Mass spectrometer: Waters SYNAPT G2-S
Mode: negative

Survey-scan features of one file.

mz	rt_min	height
297.171	6.66	9.5e2
319.049	6.66	7.5e2
319.028	6.66	2.6e2
356.153	6.67	9.0e2
225.133	6.67	5.8e2
369.122	6.67	4.8e2
404.175	6.67	4.3e2
209.118	6.67	3.9e2
267.160	6.67	3.4e2
896.495	6.67	3.1e2
373.258	6.67	2.9e2
245.012	6.69	1.7e3
149.060	6.69	1.2e3
357.150	6.69	3.9e2
263.130	6.69	2.8e2
417.213	6.71	2.0e3
429.214	6.72	7.9e2
265.144	6.72	7.3e2
346.170	6.72	7.2e2
443.231	6.72	3.7e2
165.055	6.72	2.8e2
370.981	6.72	2.7e2
187.097	6.72	1.3e2
294.171	6.74	5.2e2
265.110	6.74	2.8e2
358.132	6.74	2.3e2
217.017	6.76	5.1e2
425.181	6.76	4.5e2
288.090	6.76	4.1e2
268.155	6.78	1.7e3
553.338	6.78	1.3e3
226.017	6.78	7.0e2
1032.565	6.78	6.6e2
313.063	6.78	2.5e2
239.128	6.78	1.9e2
153.019	6.78	1.8e2
429.176	6.80	1.1e3
248.129	6.80	1.1e3
363.150	6.80	6.0e2
409.186	6.80	2.7e2
341.200	6.80	1.8e2
270.170	6.82	1.9e3
215.129	6.82	1.8e3
415.233	6.82	1.7e3
397.220	6.82	1.4e3
337.038	6.82	9.4e2
393.028	6.82	5.1e2
363.218	6.82	4.4e2
411.980	6.82	3.9e2
381.191	6.82	3.7e2
213.149	6.84	2.3e3
341.160	6.84	8.4e2
454.153	6.84	7.9e2
330.136	6.84	7.0e2
130.087	6.84	4.8e2
296.186	6.84	4.2e2
251.126	6.86	1.3e3
288.127	6.86	1.2e3
500.226	6.86	1.0e3
162.023	6.86	8.9e2
269.175	6.86	8.4e2
211.133	6.86	6.5e2
281.139	6.86	4.9e2
202.051	6.86	3.9e2
977.437	6.86	3.7e2
362.072	6.86	3.0e2
347.166	6.86	2.9e2
243.033	6.86	2.5e2
186.114	6.86	2.1e2
247.095	6.86	1.5e2
379.175	6.87	1.8e3
475.267	6.87	1.0e3
954.442	6.87	7.1e2
429.248	6.87	5.2e2
349.202	6.87	4.1e2
402.170	6.87	3.5e2
401.217	6.89	2.0e3
130.966	6.89	5.6e2
503.249	6.89	2.0e2
897.004	6.89	1.7e2
213.022	6.91	6.3e2
364.998	6.91	4.5e2
300.126	6.91	4.4e2
345.227	6.91	3.8e2
395.207	6.91	2.1e2
400.181	6.91	2.1e2
953.439	6.92	1.1e3
271.155	6.92	9.8e2
487.195	6.92	6.3e2
346.167	6.92	2.7e2
375.019	6.92	2.5e2
547.014	6.92	2.4e2
527.047	6.92	2.4e2
188.986	6.92	2.0e2
387.199	6.92	2.0e2
289.130	6.92	1.9e2
262.145	6.94	2.0e3
297.170	6.94	2.9e2
463.199	6.94	1.4e2
283.118	6.96	9.4e2
327.108	6.96	7.0e2
397.061	6.96	3.7e2
449.222	6.96	3.3e2
195.139	6.96	2.7e2
146.961	6.96	1.8e2
280.972	6.96	1.7e2
327.180	6.96	1.2e2
215.128	6.99	1.6e3
351.217	6.99	8.5e2
367.140	6.99	4.1e2
351.109	6.99	2.3e2
428.138	6.99	1.7e2
331.249	7.00	1.5e3
955.460	7.00	1.1e3
497.077	7.00	8.9e2
265.111	7.00	6.4e2
299.095	7.00	6.0e2
347.187	7.00	2.6e2
279.160	7.00	2.2e2
512.271	7.00	1.7e2
405.264	7.02	2.3e3
407.280	7.02	1.8e3
453.287	7.02	1.3e3
276.128	7.02	2.9e2
179.070	7.02	2.3e2
173.998	7.02	2.3e2
301.165	7.04	7.4e2
285.172	7.04	5.8e2
354.192	7.04	3.3e2
397.221	7.04	3.1e2
259.028	7.04	2.2e2
204.030	7.04	1.7e2
277.001	7.04	1.2e2
310.202	7.06	1.8e3
471.312	7.06	6.2e2
526.282	7.06	3.1e2
187.097	7.06	2.4e2
365.198	7.06	2.4e2
262.108	7.07	6.8e2
171.102	7.07	2.5e2
541.031	7.07	2.4e2
225.074	7.07	2.1e2
364.185	7.07	1.9e2
178.051	7.07	1.9e2
227.147	7.07	1.8e2
296.616	7.07	1.4e2
174.956	7.09	1.1e3
379.175	7.09	6.9e2
653.264	7.09	3.9e2
890.446	7.09	3.9e2
241.018	7.09	2.8e2
422.983	7.09	2.4e2
343.212	7.09	1.4e2
374.255	7.09	1.3e2
345.135	7.09	1.2e2
157.087	7.11	2.1e3
347.165	7.11	7.2e2
309.207	7.11	6.7e2
185.118	7.11	4.5e2
363.181	7.11	3.8e2
1011.515	7.11	3.5e2
207.994	7.11	1.6e2
201.113	7.11	1.5e2
164.071	7.12	4.4e2
204.980	7.12	1.8e2
350.005	7.12	1.7e2
235.100	7.12	1.3e2
291.035	7.12	1.3e2
250.144	7.14	1.9e3
268.154	7.14	9.2e2
279.124	7.14	2.4e2
249.084	7.14	2.3e2
191.020	7.14	1.6e2
297.041	7.14	1.3e2
342.138	7.17	1.4e3
393.192	7.17	1.2e3
264.124	7.17	6.2e2
411.204	7.17	3.7e2
376.997	7.17	3.1e2
527.040	7.17	2.9e2
1025.484	7.17	2.7e2
225.149	7.19	1.5e3
307.191	7.19	1.3e3
427.071	7.19	1.0e3
501.324	7.19	5.2e2
415.234	7.19	5.1e2
909.447	7.19	3.6e2
263.128	7.19	3.1e2
307.064	7.19	2.1e2
337.163	7.19	1.7e2
238.145	7.20	1.7e3
275.005	7.20	1.2e3
395.141	7.20	4.2e2
243.160	7.22	1.6e3
405.264	7.22	8.4e2
361.003	7.22	7.2e2
301.082	7.22	6.6e2
295.155	7.22	6.0e2
514.074	7.22	4.2e2
343.140	7.22	3.4e2
